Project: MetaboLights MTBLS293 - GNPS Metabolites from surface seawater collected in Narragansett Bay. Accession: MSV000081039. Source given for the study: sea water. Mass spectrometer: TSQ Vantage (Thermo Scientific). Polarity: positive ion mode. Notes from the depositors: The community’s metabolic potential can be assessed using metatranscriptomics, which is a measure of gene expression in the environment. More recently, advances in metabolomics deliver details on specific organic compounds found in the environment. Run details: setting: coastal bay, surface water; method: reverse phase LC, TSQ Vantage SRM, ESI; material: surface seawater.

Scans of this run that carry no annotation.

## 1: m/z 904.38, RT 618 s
mass <- c(865.4393, 844.0834, 839.3048, 835.3201, 826.2798, 805.8973, 717.1977, 644.1932, 604.1667, 529.4475)
ab <- c(100, 6, 76, 31, 10, 23, 22, 11, 4, 29)

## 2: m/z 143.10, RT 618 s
mass <- c(130.9555, 124.9645, 121.8752, 119.9968, 115.0882, 110.9524, 101.9172, 101.0871, 98.9765, 97.0124, 84.9588, 82.9333, 70.9781, 69.0329, 60.9023)
ab <- c(11, 44, 12, 2, 4, 4, 100, 6, 8, 43, 2, 8, 27, 2, 3)

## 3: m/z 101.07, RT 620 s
mass <- c(89.0283, 83.0327, 79.9278, 73.0494, 58.9807, 54.9167)
ab <- c(7, 15, 28, 11, 100, 2)

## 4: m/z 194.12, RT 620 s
mass <- c(185.1221, 181.9516, 178.9393, 177.1029, 176.1421, 170.8726, 165.9878, 159.0504, 152.8978, 151.9726, 147.9868, 134.9285, 111.8988, 57.8886)
ab <- c(2, 1, 1, 3, 3, 3, 6, 2, 100, 3, 1, 19, 1, 3)

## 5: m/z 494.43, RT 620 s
mass <- c(477.2891, 476.0977, 459.1411, 456.9492, 453.2184, 451.3194, 450.2390, 437.4612, 435.0670, 433.3770, 428.2976, 416.9362, 409.1230, 358.6991, 341.2333, 279.1794, 263.1181, 258.2480, 233.0592, 184.1981)
ab <- c(13, 100, 44, 24, 60, 13, 23, 5, 24, 34, 30, 55, 62, 7, 24, 24, 10, 29, 8, 13)

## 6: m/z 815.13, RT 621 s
mass <- c(778.3788, 697.3013, 633.5807, 420.0545, 415.1695)
ab <- c(100, 11, 22, 56, 39)

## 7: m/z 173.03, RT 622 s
mass <- c(156.0071, 154.9858, 154.0955, 149.8327, 145.0642, 131.9254, 123.0934, 109.0073, 89.9215, 88.9114)
ab <- c(73, 57, 7, 3, 1, 100, 1, 1, 2, 3)

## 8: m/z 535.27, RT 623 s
mass <- c(526.2484, 522.7166, 518.1453, 517.0081, 516.1818, 505.0512, 499.0621, 496.5000, 480.9557, 474.8928, 468.6513, 463.9738, 463.0336, 462.5274, 419.2061, 357.3314, 331.2006, 312.1367, 267.0471, 239.9215, 216.9415)
ab <- c(29, 57, 57, 77, 27, 37, 100, 4, 18, 33, 46, 13, 26, 14, 21, 44, 14, 31, 10, 26, 12)

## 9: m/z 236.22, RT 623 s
mass <- c(227.1445, 220.9549, 219.0075, 217.9221, 212.8773, 208.1277, 197.7951, 194.8999, 194.0833, 192.8348, 190.8847, 190.0844, 188.9509, 180.1916, 179.2075, 177.1685, 176.1704, 162.1667, 153.0495, 149.1966, 129.9993, 128.9217, 124.1409, 88.1253)
ab <- c(11, 17, 11, 31, 4, 12, 9, 45, 1, 4, 100, 57, 3, 33, 23, 13, 8, 4, 2, 9, 9, 6, 2, 3)

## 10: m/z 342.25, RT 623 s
mass <- c(325.1107, 324.0157, 307.9586, 307.0040, 301.0821, 295.9510, 276.0208, 264.3164, 261.0237, 249.2577, 246.9478, 244.2242, 212.2314, 118.1507)
ab <- c(100, 14, 3, 2, 3, 1, 4, 2, 33, 2, 1, 2, 2, 4)

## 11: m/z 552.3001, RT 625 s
mass <- c(536.3334, 535.7916, 534.7645, 517.6050, 515.1783, 508.4521, 507.1275, 500.3333, 481.0844, 478.8333, 419.0833, 414.1120, 407.2858, 368.0544, 337.0241, 241.0341)
ab <- c(3, 100, 35, 13, 7, 8, 4, 2, 10, 1, 1, 5, 3, 3, 3, 5)

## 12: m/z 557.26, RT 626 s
mass <- c(540.1639, 539.2054, 538.4142, 516.1776, 515.2499, 514.7089, 513.2444, 497.1867, 488.2986, 487.1642, 473.1537, 457.4030, 443.2390, 429.3178, 426.4440, 402.2328, 401.2428, 396.3500, 395.1902, 376.0820, 371.2484, 353.1516, 319.1458, 291.3313, 275.2287, 267.2479, 259.1240, 246.2353)
ab <- c(4, 6, 2, 19, 100, 3, 1, 5, 7, 35, 2, 3, 1, 8, 3, 5, 63, 4, 25, 1, 2, 6, 2, 1, 3, 2, 3, 1)

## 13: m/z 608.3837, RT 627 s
mass <- c(592.2349, 591.2133, 574.0924, 573.1212, 571.0937, 547.3859, 503.2097, 484.9181, 441.3164, 397.3043, 310.0275, 309.0761, 221.1402)
ab <- c(100, 52, 2, 25, 1, 1, 2, 2, 2, 2, 3, 2, 1)

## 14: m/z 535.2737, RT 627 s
mass <- c(526.4130, 519.0929, 518.2585, 517.6274, 516.6299, 506.9113, 500.2524, 499.6528, 495.2185, 478.8758, 474.4289, 464.1667, 423.8913, 392.7797, 378.1214, 373.3444, 338.1937, 330.3317, 311.6600, 306.3444, 296.8694, 236.9167)
ab <- c(17, 90, 100, 11, 5, 17, 33, 46, 22, 6, 41, 4, 93, 10, 32, 20, 7, 13, 13, 16, 7, 3)

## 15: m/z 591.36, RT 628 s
mass <- c(574.1417, 573.3420, 549.1114, 547.3707, 546.7715, 529.3230, 526.5890, 519.5032, 502.9900, 485.2019, 474.3767, 473.2900, 460.8820, 459.4431, 443.2102, 415.3324, 402.1366, 399.0256, 397.1185, 371.3259, 352.9914, 327.1966, 309.2055, 265.0807, 221.2558, 200.9935, 177.1697, 175.0107)
ab <- c(25, 29, 10, 8, 23, 25, 17, 18, 67, 14, 7, 7, 19, 28, 4, 71, 19, 8, 28, 26, 21, 5, 45, 100, 86, 11, 40, 29)

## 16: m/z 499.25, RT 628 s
mass <- c(481.3396, 480.6516, 463.2106, 454.4766, 453.9460, 453.4335, 445.1648, 418.9062, 415.3928, 403.2953, 379.1378, 371.2587, 337.1525, 335.0272, 327.3266, 319.1035, 275.2170, 268.8382, 263.0685, 245.2530, 237.1666, 231.0775, 227.1196, 199.0061, 197.1634, 183.0765, 170.8648, 169.1806)
ab <- c(100, 11, 42, 34, 16, 49, 12, 8, 7, 8, 11, 9, 79, 10, 7, 79, 6, 10, 38, 19, 12, 8, 51, 15, 9, 11, 17, 7)

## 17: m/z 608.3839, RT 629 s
mass <- c(593.2092, 592.2554, 591.3087, 575.1251, 574.1874, 556.3655, 549.3950, 548.3044, 546.0884, 505.1102, 479.0531, 398.2085, 397.1199, 372.2325, 355.1660, 177.8836)
ab <- c(100, 38, 2, 5, 17, 3, 5, 2, 1, 2, 2, 3, 2, 2, 7, 2)

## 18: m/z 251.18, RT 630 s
mass <- c(234.0932, 233.1080, 223.2478, 219.2241, 214.9260, 212.9497, 209.9689, 204.9586, 200.9835, 195.7997, 195.0414, 193.0425, 192.1405, 191.0625, 174.9758, 173.0920, 163.0744, 146.9490, 145.0585, 134.9546, 117.0095, 116.0464, 114.9028, 102.9123, 100.9716, 98.9600, 95.0303, 91.1247)
ab <- c(4, 32, 5, 2, 3, 1, 21, 5, 2, 1, 2, 31, 4, 2, 98, 3, 4, 2, 4, 21, 100, 3, 4, 2, 11, 2, 2, 2)

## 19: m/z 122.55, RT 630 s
mass <- c(104.8651, 103.8922, 94.9545, 93.9196, 80.1144, 78.9088)
ab <- c(30, 29, 71, 47, 45, 100)

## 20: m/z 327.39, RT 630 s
mass <- c(309.9904, 308.8418, 298.0490, 291.1466, 286.7395, 285.7670, 281.7522, 280.9277, 263.2536, 250.7510, 247.2052, 233.1132, 228.2566, 225.1177, 215.0271, 199.2475, 170.8333)
ab <- c(26, 86, 9, 24, 43, 100, 25, 60, 27, 37, 12, 66, 31, 15, 14, 20, 6)

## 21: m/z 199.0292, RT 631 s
mass <- c(181.0419, 180.1313, 163.0807, 157.9307, 156.0846, 138.9948, 135.1016, 128.0791, 124.9999, 123.1087, 121.0541, 114.0340, 110.9573, 106.9781, 99.9211, 97.9799, 96.9736, 94.9521, 92.8917, 85.9290, 83.8774, 82.9404, 80.9203, 78.9232, 71.8889, 70.9813, 68.9391, 66.9275)
ab <- c(26, 22, 27, 100, 15, 11, 18, 22, 28, 10, 43, 34, 36, 58, 31, 17, 87, 43, 42, 29, 13, 97, 46, 18, 20, 18, 46, 18)

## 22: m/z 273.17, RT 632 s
mass <- c(264.2036, 256.2227, 255.2283, 231.8969, 229.7752, 228.9161, 227.9035, 227.2714, 219.1957, 215.1449, 201.9650, 170.2105, 158.9274, 146.9934, 139.1616, 127.9895)
ab <- c(13, 84, 100, 61, 10, 10, 15, 37, 9, 54, 5, 6, 6, 15, 14, 27)

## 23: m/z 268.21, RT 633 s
mass <- c(259.1996, 253.8980, 251.0805, 250.1308, 249.0055, 229.7825, 226.9860, 225.7874, 224.8035, 224.1953, 223.0644, 222.1405, 212.1241, 211.0357, 185.8781, 181.9459, 169.8854, 167.9437, 132.9518, 111.1115, 95.0302)
ab <- c(15, 41, 55, 46, 18, 7, 100, 21, 24, 6, 53, 65, 66, 25, 6, 16, 7, 8, 14, 11, 11)

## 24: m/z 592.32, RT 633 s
mass <- c(582.7571, 575.9600, 575.1404, 573.8392, 546.7684, 529.0257, 527.7288, 516.9011, 505.3483, 499.2850, 493.8872, 488.5542, 483.0460, 480.4400, 473.0557, 469.1271, 455.1511, 445.2698, 440.7624, 429.0354, 385.2033, 382.8146, 369.2455, 340.9560, 322.9277, 307.2318, 283.2197, 279.2830)
ab <- c(7, 10, 100, 6, 8, 28, 7, 19, 8, 5, 14, 12, 5, 16, 12, 5, 6, 21, 10, 10, 5, 6, 10, 5, 10, 9, 12, 9)

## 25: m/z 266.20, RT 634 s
mass <- c(254.9059, 250.1749, 249.0338, 248.1340, 231.1239, 229.7767, 224.9227, 224.0963, 223.0460, 221.9403, 221.1585, 212.2338, 206.7776, 206.2403, 192.0616, 182.0618, 168.1179, 153.0600, 148.1727, 141.8705, 136.0682, 134.8665, 125.9537, 124.0023, 123.0000, 112.0484)
ab <- c(11, 5, 100, 27, 3, 6, 48, 7, 3, 11, 15, 8, 2, 5, 9, 5, 3, 9, 11, 5, 8, 2, 2, 9, 1, 9)

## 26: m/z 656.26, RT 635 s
mass <- c(647.4152, 646.2945, 637.7609, 636.8724, 628.2741, 603.3723, 576.2941, 550.0341, 539.1144, 529.3164, 527.7767, 525.2920, 519.0270, 512.0271, 473.2058, 470.1409, 427.1104, 398.1015, 230.2500)
ab <- c(43, 44, 100, 7, 18, 18, 22, 36, 38, 47, 10, 10, 18, 27, 8, 69, 31, 57, 4)

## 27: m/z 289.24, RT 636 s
mass <- c(280.2502, 272.2962, 270.9910, 260.1250, 259.2884, 253.1189, 250.2828, 243.0503, 240.1231, 233.0755, 229.1667, 225.2690, 220.8857, 217.1788, 197.0833, 194.9583, 191.8004, 190.9505, 183.2087, 163.1667, 158.9707, 148.8125, 144.9595, 115.0000)
ab <- c(19, 16, 100, 3, 18, 11, 30, 63, 4, 14, 1, 19, 12, 24, 2, 5, 5, 5, 4, 2, 14, 12, 47, 2)

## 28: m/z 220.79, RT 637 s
mass <- c(211.2258, 205.1394, 204.2409, 203.0151, 202.0519, 197.1358, 193.1632, 189.8868, 189.0442, 184.8950, 184.1564, 180.0669, 178.8746, 178.0365, 177.1791, 176.1824, 175.1930, 174.1096, 167.1110, 152.1159, 150.9823, 145.0720, 137.9767, 136.9816, 135.9934, 135.1163, 101.0325, 80.9134)
ab <- c(8, 6, 7, 100, 8, 7, 9, 5, 3, 8, 5, 4, 16, 5, 3, 6, 7, 3, 4, 3, 4, 4, 4, 9, 3, 6, 10, 4)

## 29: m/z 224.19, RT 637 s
mass <- c(215.1937, 207.0413, 189.9844, 189.1896, 186.9699, 182.9546, 180.0112, 177.9129, 177.0707, 170.2054, 166.1643, 165.0142, 164.1335, 120.8980, 92.9981, 79.0660)
ab <- c(1, 100, 2, 1, 3, 66, 2, 39, 2, 1, 3, 27, 4, 4, 3, 2)

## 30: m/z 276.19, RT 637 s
mass <- c(266.9700, 261.9626, 259.0163, 258.2118, 249.7167, 247.0982, 241.0439, 239.9044, 234.7779, 234.0424, 229.9482, 218.0502, 215.9961, 212.8611, 198.9060, 192.1158, 181.8681, 176.1879, 161.8097, 161.0460, 156.1669, 152.1835, 132.9538, 122.9499)
ab <- c(7, 1, 17, 13, 3, 2, 17, 4, 100, 2, 4, 5, 2, 1, 12, 2, 3, 4, 7, 1, 1, 3, 1, 1)
